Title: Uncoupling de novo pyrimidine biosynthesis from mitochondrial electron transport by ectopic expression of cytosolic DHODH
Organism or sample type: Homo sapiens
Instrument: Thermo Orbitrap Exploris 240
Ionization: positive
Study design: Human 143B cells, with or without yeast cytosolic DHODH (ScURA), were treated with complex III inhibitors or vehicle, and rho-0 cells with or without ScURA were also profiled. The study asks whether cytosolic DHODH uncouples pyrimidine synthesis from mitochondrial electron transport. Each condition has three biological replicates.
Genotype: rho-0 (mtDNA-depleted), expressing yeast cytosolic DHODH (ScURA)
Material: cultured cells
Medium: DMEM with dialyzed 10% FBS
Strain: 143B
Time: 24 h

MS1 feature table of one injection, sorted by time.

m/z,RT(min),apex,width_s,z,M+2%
417.555,6.57,2.3e5,13,-,-
606.062,6.57,2.3e5,15,-,-
79.674,6.57,1.9e5,15,-,-
389.057,6.57,1.6e5,17,-,-
604.065,6.57,1.3e5,15,-,-
183.035,6.57,1.3e5,15,-,-
495.063,6.57,1.2e5,19,-,-
366.549,6.57,1.2e5,10,-,-
299.258,6.57,9.9e4,59,-,-
291.038,6.57,9.5e4,15,-,-
877.069,6.57,7.6e4,15,1,-
79.896,6.57,7.4e4,16,-,-
367.547,6.57,7.1e4,9,-,-
471.557,6.57,6.6e4,15,-,-
554.057,6.59,5.6e5,16,1,-
289.041,6.59,4.7e5,21,-,-
391.053,6.59,3.9e5,19,-,-
607.060,6.59,3.2e5,18,1,53
232.044,6.59,1.8e5,17,-,-
723.053,6.59,1.5e5,19,-,-
312.547,6.59,1.4e5,14,-,-
341.045,6.59,1.4e5,21,-,-
392.052,6.59,1.0e5,5,-,-
664.058,6.59,9.2e4,12,-,-
234.041,6.60,1.0e5,11,-,-
416.557,6.60,1.0e5,12,-,-
871.078,6.60,8.1e4,8,-,-
474.552,6.60,7.7e4,11,-,-
173.021,6.62,1.8e5,7,-,-
212.089,6.62,1.4e5,18,-,-
246.170,6.62,6.1e4,20,-,-
195.123,6.63,6.2e5,45,-,-
60.081,6.63,6.1e4,10,-,-
269.040,6.65,5.8e5,5,-,-
380.112,6.65,3.7e5,6,1,-
344.091,6.65,3.0e5,10,1,-
183.086,6.65,3.0e5,4,-,-
254.069,6.65,2.7e5,5,-,-
308.091,6.65,2.6e5,6,-,-
235.092,6.65,2.2e5,6,-,-
193.082,6.65,2.1e5,5,-,-
272.134,6.65,2.1e5,8,-,-
255.108,6.65,2.0e5,8,-,-
291.022,6.65,2.0e5,4,-,-
289.049,6.65,1.6e5,6,-,-
164.930,6.65,1.2e5,6,-,-
142.948,6.65,1.1e5,19,-,-
234.108,6.65,9.0e4,7,-,-
279.119,6.66,4.0e5,8,1,-
275.135,6.66,3.9e5,17,-,-
718.023,6.66,1.3e5,45,-,-
720.020,6.66,1.1e5,6,-,-
716.026,6.66,1.1e5,6,-,-
343.006,6.66,1.0e5,42,-,-
76.039,6.66,9.7e4,13,-,-
244.118,6.66,9.3e4,28,-,-
290.003,6.66,8.0e4,13,-,-
226.045,6.66,7.8e4,8,-,-
254.124,6.66,7.1e4,21,-,-
183.996,6.66,6.6e4,7,-,-
292.000,6.66,6.2e4,6,-,-
217.118,6.68,4.4e5,7,1,-
185.056,6.68,4.4e5,7,-,-
177.025,6.68,1.6e5,10,-,-
294.033,6.68,8.5e4,15,-,-
333.169,6.69,2.5e5,22,1,-
247.079,6.69,1.5e5,7,-,-
293.064,6.69,1.3e5,9,-,-
220.133,6.69,1.3e5,34,-,-
252.144,6.69,1.1e5,18,-,-
358.171,6.69,8.0e4,7,-,-
300.166,6.69,6.6e4,8,-,-
275.160,6.69,6.3e4,9,-,-
277.090,6.71,1.1e6,8,1,6
133.061,6.71,4.2e5,11,-,-
292.036,6.71,2.1e5,15,-,-
261.121,6.71,1.8e5,25,-,-
240.142,6.71,1.8e5,25,-,-
488.178,6.71,1.1e5,8,-,-
349.995,6.71,7.8e4,14,-,-
342.203,6.71,7.7e4,20,-,-
325.027,6.71,7.1e4,8,-,-
229.118,6.71,6.6e4,25,-,-
88.112,6.71,6.6e4,27,-,-
102.128,6.73,1.1e6,13,1,-
385.129,6.73,6.1e5,9,1,-
80.948,6.73,1.8e5,19,-,-
282.118,6.73,9.1e4,12,-,-
204.123,6.74,6.4e5,10,1,-
711.071,6.74,4.7e5,5,-,-
194.118,6.74,4.0e5,72,-,-
220.118,6.74,3.1e5,4,-,-
146.118,6.74,1.2e5,11,-,-
178.123,6.74,7.5e4,57,-,-
260.149,6.76,1.1e5,14,-,-
596.217,6.77,1.2e5,10,1,-
350.102,6.82,1.1e5,11,-,-
284.135,6.82,1.0e5,22,-,-
117.066,6.82,6.5e4,30,-,-
236.150,6.85,1.8e5,13,2,-
284.197,6.85,8.2e4,23,-,-
260.161,6.85,7.3e4,14,-,-
277.199,6.87,3.0e5,39,-,-
147.022,6.87,1.7e5,11,-,-
565.165,6.87,1.3e5,11,-,-
222.097,6.87,1.2e5,24,-,-
90.055,6.87,1.1e5,12,-,-
361.208,6.87,1.1e5,12,-,-
487.214,6.87,9.4e4,14,-,-
322.107,6.87,7.9e4,9,-,-
241.030,6.87,7.2e4,9,-,-
403.133,6.87,6.4e4,8,-,-
86.060,6.88,3.5e5,37,-,-
348.069,6.88,1.5e5,9,-,-
412.036,6.88,1.0e5,8,-,-
314.085,6.88,9.2e4,9,-,-
103.087,6.88,6.7e4,29,-,-
544.187,6.88,6.1e4,8,-,-
274.092,6.90,9.0e5,10,1,-
354.077,6.90,4.8e5,11,1,-
384.150,6.90,4.0e5,21,-,-
413.177,6.90,1.3e5,8,-,-
663.184,6.90,8.8e4,7,-,-
144.102,6.90,8.2e4,11,-,-
292.103,6.91,7.7e5,9,1,-
641.202,6.91,1.2e5,8,-,-
204.098,6.91,1.1e5,13,-,-
204.136,6.91,8.1e4,7,-,-
543.183,6.93,2.6e5,11,-,-
168.077,6.93,1.9e5,11,-,-
226.080,6.93,1.4e5,16,-,-
134.081,6.94,6.7e4,15,-,-
212.100,6.96,2.9e5,9,-,-
589.199,6.96,1.9e5,10,1,-
246.182,6.96,6.8e4,9,-,-
104.072,6.96,6.4e4,8,-,-
315.159,6.97,1.5e5,22,-,-
224.113,6.97,1.1e5,68,-,-
195.123,6.99,6.2e5,5,-,-
220.118,6.99,3.4e5,7,-,-
306.181,6.99,2.9e5,32,-,-
226.180,6.99,2.4e5,30,-,-
212.090,6.99,2.1e5,10,-,-
617.220,6.99,1.8e5,19,1,-
176.092,6.99,1.7e5,21,-,-
429.172,6.99,1.3e5,7,-,-
216.067,6.99,1.2e5,29,-,-
158.154,6.99,8.4e4,28,-,-
405.190,6.99,8.1e4,15,-,-
401.195,6.99,8.1e4,15,-,-
366.140,6.99,7.2e4,19,-,-
250.051,7.01,6.1e5,11,-,-
164.029,7.01,6.1e5,10,-,-
104.107,7.01,4.9e5,5,-,-
260.172,7.01,3.1e5,9,-,-
421.132,7.01,3.0e5,8,-,-
358.198,7.01,2.4e5,11,-,-
253.130,7.01,1.8e5,17,-,-
274.188,7.01,1.7e5,7,-,-
375.117,7.01,1.5e5,8,-,-
611.180,7.01,9.7e4,10,-,-
383.218,7.01,9.6e4,30,-,-
338.051,7.01,9.4e4,9,-,-
337.091,7.01,6.9e4,5,-,-
474.256,7.01,6.0e4,11,-,-
263.074,7.02,2.9e5,10,-,-
422.106,7.02,2.3e5,20,-,-
298.097,7.02,2.2e5,34,-,-
305.070,7.02,2.0e5,8,-,-
159.113,7.02,1.6e5,7,-,-
236.073,7.02,1.6e5,10,-,-
227.103,7.02,1.4e5,16,-,-
479.091,7.02,9.1e4,5,-,-
574.129,7.02,8.5e4,6,-,-
238.180,7.02,6.7e4,11,-,-
786.601,7.04,2.0e5,13,-,-
445.165,7.04,1.9e5,14,-,-
423.183,7.04,1.6e5,14,-,-
832.116,7.04,1.5e5,9,-,-
119.070,7.04,1.2e5,6,-,-
203.053,7.04,8.8e4,5,-,-
549.139,7.04,8.5e4,5,-,-
120.083,7.04,8.4e4,6,-,-
174.113,7.04,8.2e4,19,-,-
664.239,7.04,7.6e4,6,-,-
225.168,7.04,7.0e4,27,-,-
209.154,7.04,6.8e4,41,-,-
115.123,7.04,6.4e4,12,-,-
223.181,7.04,6.3e4,15,-,-
810.134,7.05,5.6e5,11,1,-
235.080,7.05,2.4e5,12,-,-
233.113,7.05,2.3e5,11,-,-
225.196,7.05,1.7e5,40,-,-
400.244,7.05,1.3e5,31,-,-
503.209,7.05,1.3e5,10,-,-
214.102,7.05,1.2e5,7,-,-
396.129,7.05,1.2e5,6,-,-
198.043,7.05,1.1e5,8,-,-
331.154,7.05,1.0e5,6,-,-
295.044,7.05,9.7e4,6,-,-
